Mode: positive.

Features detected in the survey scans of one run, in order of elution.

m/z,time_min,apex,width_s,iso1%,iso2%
101.963,15.01,3.0e1,10,-,-
149.025,15.01,1.4e1,11,-,-
247.872,15.01,1.1e1,7,-,-
100.959,15.05,2.2e1,10,-,-
746.550,15.05,1.6e1,10,-,-
114.960,15.05,1.0e1,10,-,-
614.488,15.07,3.4e1,13,-,-
171.145,15.07,1.5e1,17,-,-
454.375,15.07,1.4e1,8,-,-
228.199,15.07,1.2e1,5,-,-
101.368,15.07,6.4e0,12,-,-
284.907,15.08,2.9e1,36,-,-
338.338,15.08,2.7e1,10,-,-
256.262,15.08,1.4e1,8,-,-
496.425,15.08,1.3e1,8,-,-
100.365,15.08,1.0e1,6,-,-
142.099,15.08,8.9e0,12,-,-
283.275,15.10,2.2e1,8,-,-
170.096,15.10,1.6e1,14,-,-
297.084,15.10,1.5e1,15,-,-
133.930,15.10,1.2e1,10,-,-
263.234,15.10,1.1e1,10,-,-
102.128,15.10,1.0e1,9,-,-
236.165,15.10,1.0e1,12,-,-
124.964,15.10,1.0e1,23,-,-
449.259,15.12,3.1e1,14,-,-
571.457,15.12,1.6e1,5,-,-
246.880,15.12,1.3e1,7,-,-
605.099,15.12,1.3e1,9,-,-
186.981,15.13,2.9e1,34,-,-
111.518,15.13,2.5e1,10,-,-
440.346,15.13,1.6e1,7,-,-
172.989,15.13,1.5e1,7,-,-
109.513,15.13,9.1e0,10,-,-
184.929,15.13,9.1e0,8,-,-
714.576,15.13,4.9e0,7,-,-
101.965,15.15,4.0e1,29,-,-
147.937,15.15,3.8e1,9,-,-
526.425,15.15,3.5e1,32,-,-
313.907,15.15,2.2e1,10,-,-
119.959,15.15,1.7e1,14,-,-
100.962,15.17,3.2e1,6,-,-
102.508,15.17,2.1e1,12,-,-
112.516,15.17,1.4e1,7,-,-
496.425,15.17,1.3e1,8,-,-
335.280,15.17,1.1e1,13,-,-
186.975,15.19,3.0e1,10,-,-
928.257,15.19,1.6e1,13,-,-
103.960,15.20,2.4e1,14,-,-
270.279,15.20,1.9e1,13,-,-
102.506,15.20,1.9e1,30,-,-
108.515,15.20,1.9e1,24,-,-
659.494,15.20,1.2e1,10,-,-
717.207,15.20,6.1e0,8,-,-
715.188,15.22,1.9e1,8,-,-
716.561,15.22,1.4e1,6,-,-
366.315,15.22,1.3e1,6,-,-
158.961,15.22,1.2e1,19,-,-
149.022,15.24,1.8e1,5,-,-
465.376,15.24,7.1e0,7,-,-
241.884,15.25,3.2e1,23,-,-
183.962,15.25,2.1e1,21,-,-
172.986,15.25,1.9e1,19,-,-
672.514,15.25,1.7e1,6,-,-
187.924,15.25,1.1e1,8,-,-
109.513,15.25,9.1e0,9,-,-
607.107,15.25,8.1e0,4,-,-
616.463,15.25,7.3e0,9,-,-
100.707,15.25,6.1e0,7,-,-
144.979,15.27,2.3e1,15,-,-
402.813,15.27,1.3e1,10,-,-
112.968,15.27,1.1e1,10,-,-
673.537,15.27,7.1e0,7,-,-
255.233,15.27,5.1e0,8,-,-
111.519,15.29,2.2e1,9,-,-
137.967,15.29,1.6e1,18,-,-
156.984,15.29,1.3e1,10,-,-
350.265,15.29,1.2e1,9,-,-
102.131,15.29,1.1e1,13,-,-
100.956,15.30,2.5e1,22,-,-
716.197,15.30,1.5e1,5,-,-
179.068,15.30,1.1e1,9,-,-
660.498,15.30,4.7e0,7,-,-
244.885,15.32,3.0e1,10,-,-
928.239,15.32,1.6e1,21,-,-
615.494,15.32,1.0e1,4,-,-
100.354,15.32,7.1e0,11,-,-
135.970,15.34,3.7e1,33,-,-
355.073,15.34,1.9e1,7,-,-
170.984,15.34,8.1e0,9,-,-
282.277,15.36,2.1e1,12,-,-
119.962,15.36,1.4e1,7,-,-
283.267,15.36,1.3e1,7,-,-
146.983,15.36,1.2e1,7,-,-
341.892,15.36,7.1e0,12,-,-
185.920,15.36,5.4e0,10,-,-
270.279,15.37,2.3e1,7,-,-
297.085,15.37,1.4e1,10,-,-
187.926,15.37,8.1e0,13,-,-
622.474,15.37,6.1e0,11,-,-
